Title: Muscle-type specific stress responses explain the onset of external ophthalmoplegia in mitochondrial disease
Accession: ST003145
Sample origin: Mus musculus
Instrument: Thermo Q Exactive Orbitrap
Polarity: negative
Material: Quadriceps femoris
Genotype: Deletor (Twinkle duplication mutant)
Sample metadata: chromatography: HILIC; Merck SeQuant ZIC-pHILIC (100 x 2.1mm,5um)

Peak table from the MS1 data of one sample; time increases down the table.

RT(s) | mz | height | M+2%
1018 | 60.980 | 7.6e6 | -
1018 | 114.056 | 3.5e5 | -
1029 | 129.056 | 5.7e5 | -
1029 | 74.025 | 3.1e5 | -
1029 | 117.020 | 2.3e5 | -
1030 | 60.988 | 1.8e6 | -
1032 | 89.002 | 3.2e5 | -
1038 | 90.972 | 4.0e5 | -
1040 | 120.973 | 2.3e5 | -
1041 | 60.980 | 4.8e6 | -
1042 | 60.990 | 2.3e6 | -
1042 | 60.988 | 1.7e6 | -
1045 | 103.041 | 2.6e5 | -
1047 | 62.013 | 3.2e5 | -
1051 | 61.006 | 3.5e6 | -
1052 | 61.044 | 9.3e5 | -
1052 | 78.959 | 3.1e5 | -
1056 | 74.025 | 2.7e5 | -
1059 | 89.022 | 3.1e5 | -
1059 | 85.030 | 2.6e5 | -
1063 | 114.056 | 2.5e5 | -
1064 | 115.040 | 3.3e5 | -
1068 | 59.014 | 3.1e6 | -
1070 | 60.997 | 1.9e6 | -
1070 | 157.124 | 5.2e5 | -
1070 | 61.031 | 4.7e5 | -
1076 | 115.077 | 2.3e5 | -
1080 | 90.972 | 3.4e5 | -
1080 | 91.668 | 1.8e5 | -
1081 | 120.973 | 3.0e5 | -
1082 | 143.108 | 4.1e5 | -
1082 | 237.125 | 2.5e5 | -
1083 | 91.040 | 8.5e5 | -
1084 | 101.061 | 3.7e5 | -
1084 | 156.013 | 3.0e5 | -
1086 | 103.041 | 2.8e5 | -
1087 | 96.970 | 1.5e6 | -
1087 | 59.985 | 3.9e5 | -
1092 | 157.123 | 3.8e5 | -
1093 | 60.981 | 7.0e6 | -
1098 | 76.992 | 3.0e5 | -
1099 | 85.030 | 2.6e5 | -
1102 | 135.066 | 3.0e5 | -
1105 | 60.989 | 1.4e6 | -
1108 | 89.028 | 3.0e5 | -
1109 | 135.031 | 2.3e5 | -
1111 | 101.025 | 2.5e5 | -
1112 | 59.997 | 3.2e5 | -
1113 | 60.981 | 4.8e6 | -
1115 | 60.989 | 2.0e6 | -
1117 | 94.993 | 1.1e6 | -
1118 | 61.006 | 8.0e6 | -
1118 | 60.999 | 1.4e6 | -
1119 | 120.973 | 4.1e5 | -
1126 | 61.006 | 8.3e6 | -
1127 | 61.006 | 8.3e6 | -
1133 | 74.025 | 3.2e5 | -
1136 | 172.970 | 2.1e5 | -
1137 | 115.040 | 2.5e5 | -
1137 | 117.020 | 2.1e5 | -
1138 | 59.014 | 3.0e6 | -
1144 | 103.041 | 3.2e5 | -
1144 | 60.012 | 1.9e5 | -
1148 | 74.025 | 3.2e5 | -
1150 | 89.023 | 1.1e6 | -
1150 | 101.025 | 2.6e5 | -
1150 | 102.057 | 1.9e5 | -
1151 | 61.006 | 8.3e6 | -
1154 | 59.997 | 3.0e5 | -
1155 | 59.014 | 3.2e6 | -
1155 | 91.668 | 1.7e5 | -
1159 | 60.980 | 6.2e6 | -
1160 | 75.009 | 4.7e5 | -
1163 | 60.981 | 8.2e6 | -
1163 | 100.986 | 2.8e5 | -
1163 | 90.972 | 2.8e5 | -
1168 | 59.014 | 2.9e6 | -
1168 | 136.950 | 2.8e5 | -
1169 | 61.006 | 8.4e6 | -
1174 | 101.061 | 3.8e5 | -
1175 | 61.006 | 8.4e6 | -
1181 | 78.959 | 2.2e5 | -
1184 | 61.006 | 7.3e6 | -
1184 | 60.989 | 1.7e6 | -
1184 | 191.020 | 2.7e5 | -
1185 | 60.981 | 6.0e6 | -
1185 | 60.996 | 2.8e6 | -
1186 | 61.006 | 8.4e6 | -
1186 | 87.045 | 2.9e5 | -
1191 | 60.021 | 3.3e5 | -
1193 | 94.994 | 1.1e6 | -
1193 | 103.041 | 3.0e5 | -
1196 | 74.994 | 1.2e6 | -
1200 | 115.040 | 3.3e5 | -
1200 | 62.013 | 3.0e5 | -
1209 | 120.973 | 4.3e5 | -
1209 | 89.002 | 3.4e5 | -
1209 | 135.031 | 1.9e5 | -
1212 | 90.972 | 3.0e5 | -
1215 | 76.992 | 2.3e5 | -
